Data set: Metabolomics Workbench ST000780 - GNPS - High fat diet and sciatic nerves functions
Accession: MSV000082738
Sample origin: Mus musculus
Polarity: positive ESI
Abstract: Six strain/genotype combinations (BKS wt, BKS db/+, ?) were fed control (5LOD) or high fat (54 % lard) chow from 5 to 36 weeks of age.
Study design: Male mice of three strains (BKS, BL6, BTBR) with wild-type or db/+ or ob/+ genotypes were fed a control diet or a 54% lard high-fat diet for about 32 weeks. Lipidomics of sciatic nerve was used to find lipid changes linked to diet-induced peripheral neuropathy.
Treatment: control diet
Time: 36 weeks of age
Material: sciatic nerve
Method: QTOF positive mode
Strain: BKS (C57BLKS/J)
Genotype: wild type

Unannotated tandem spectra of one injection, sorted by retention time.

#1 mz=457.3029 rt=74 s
strong (>30%): 59.0628 457.3055
medium (5-30%): 399.2541 399.3366
weak (<5%): 199.0709 337.2096 396.9781

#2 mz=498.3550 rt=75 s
strong (>30%): 399.2522 498.3553
medium (5-30%): 100.1132 199.0727 299.1595
weak (<5%): 372.9754

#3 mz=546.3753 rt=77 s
strong (>30%): 184.0741 339.2889 441.2387 459.2474
medium (5-30%): 133.0875 185.0772 186.0790 207.9982 247.2024 291.2368 343.1936 403.2345 474.7910 487.2369 528.3355 529.3704 537.8609
weak (<5%): 104.1078 177.1089 379.2802 528.2755

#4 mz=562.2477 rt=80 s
strong (>30%): 457.1998 475.2097 562.2456
medium (5-30%): 321.2178 532.2305
weak (<5%): 136.9304 401.1675

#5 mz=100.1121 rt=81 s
strong (>30%): 55.0571 83.0877 100.1148
weak (<5%): 53.0414

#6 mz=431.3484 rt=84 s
strong (>30%): 59.0626 431.3473
medium (5-30%): 195.0360 237.0831
weak (<5%): 116.9674

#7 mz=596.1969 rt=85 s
strong (>30%): 523.1025 579.1638
medium (5-30%): 117.0096 359.0786 493.0949 596.1956
weak (<5%): 415.1385

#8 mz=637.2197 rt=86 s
strong (>30%): 637.2204
medium (5-30%): 59.0628 620.4193
weak (<5%): 133.0832 134.0945 175.0975 248.2097 291.2285 292.2315 293.2360 517.3464 540.4413 577.1602 619.4282 620.4498

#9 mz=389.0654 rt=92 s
strong (>30%): 116.9678 195.0359
medium (5-30%): 371.0533 389.0618
weak (<5%): 134.9773

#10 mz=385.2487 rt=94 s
strong (>30%): 59.0623 385.2486

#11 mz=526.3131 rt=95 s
strong (>30%): 341.3051 526.3098
medium (5-30%): 155.0096 354.3012 421.2693 508.2994

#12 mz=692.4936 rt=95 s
strong (>30%): 692.4915
medium (5-30%): 497.3499 498.3459 518.3185 675.4622
weak (<5%): 133.0871 177.1077 184.0710 221.1396 261.2213 265.1671 305.2563 349.2730 459.2617 496.3300 496.3594 497.3312 528.3231 543.3665 577.5259 631.4374 632.2492

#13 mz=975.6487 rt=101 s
strong (>30%): 496.3392 975.6377
medium (5-30%): 522.3548

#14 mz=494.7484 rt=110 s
strong (>30%): 104.1078 195.0350 339.2916
medium (5-30%): 116.9692 134.9799 184.0689 201.8036 282.2758 423.4576 476.3177

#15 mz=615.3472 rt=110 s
strong (>30%): 615.3464
medium (5-30%): 59.0629 133.0847 415.2551 416.2577 598.4763
weak (<5%): 89.0600 134.0929 177.1107 178.1154 195.0344 222.1409 266.1707 327.1952 371.2278 398.2435 555.2330 598.4462 613.5881

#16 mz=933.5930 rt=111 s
strong (>30%): 454.2907 480.3095 933.5975
medium (5-30%): 313.2730 339.2881 436.2805 462.2994
weak (<5%): 426.3640 480.3368 522.3604 545.3340

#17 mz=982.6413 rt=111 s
strong (>30%): 426.3574 502.2881 503.2903
medium (5-30%): 442.2374 459.2454 460.2543

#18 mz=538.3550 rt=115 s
strong (>30%): 480.3432 538.3598
medium (5-30%): 59.0622 184.0728 339.2894 478.1906 480.3156
weak (<5%): 100.1120 281.0515 344.2003 353.3148 397.2982 439.2932 462.3016 521.1950 532.3483

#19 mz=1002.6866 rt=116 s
strong (>30%): 522.3547 523.3580

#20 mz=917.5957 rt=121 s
strong (>30%): 480.3073 917.5945
medium (5-30%): 339.2895 438.2986 462.2959

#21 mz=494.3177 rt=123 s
strong (>30%): 195.0365
medium (5-30%): 116.9682 282.2810 494.3206

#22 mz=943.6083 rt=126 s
strong (>30%): 480.3080 943.6143
medium (5-30%): 339.2886 462.2997 464.3151 506.3603
weak (<5%): 446.3006 510.3544

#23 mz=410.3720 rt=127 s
strong (>30%): 59.0629 410.3742
medium (5-30%): 149.0235 393.2275
weak (<5%): 167.0358 279.1617 352.3235

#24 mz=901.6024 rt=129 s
strong (>30%): 438.2975 464.3134 901.6019
medium (5-30%): 446.3054
weak (<5%): 420.2881

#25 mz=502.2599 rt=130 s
strong (>30%): 441.2058 502.2664
medium (5-30%): 161.9622 443.2657 459.2202 459.2523
weak (<5%): 361.2777

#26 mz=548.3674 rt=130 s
strong (>30%): 119.0860 531.2732
medium (5-30%): 133.0650 263.1279 307.1189 397.2016 411.1800
weak (<5%): 548.3667

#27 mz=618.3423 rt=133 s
strong (>30%): 531.2725 618.3416
medium (5-30%): 88.0771 119.0865 397.1984
weak (<5%): 133.0654 263.1275 307.1158 411.1797

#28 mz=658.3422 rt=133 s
strong (>30%): 195.0363 464.3128 658.3437
medium (5-30%): 116.9675
weak (<5%): 292.2992 446.3043 459.2770

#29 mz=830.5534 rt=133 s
strong (>30%): 282.2798 830.5548
medium (5-30%): 300.2902 531.2759
weak (<5%): 252.2693

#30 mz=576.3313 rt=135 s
strong (>30%): 119.0855 531.2719 576.3286
medium (5-30%): 133.0650 263.1261 397.1995 411.1816
weak (<5%): 307.1178
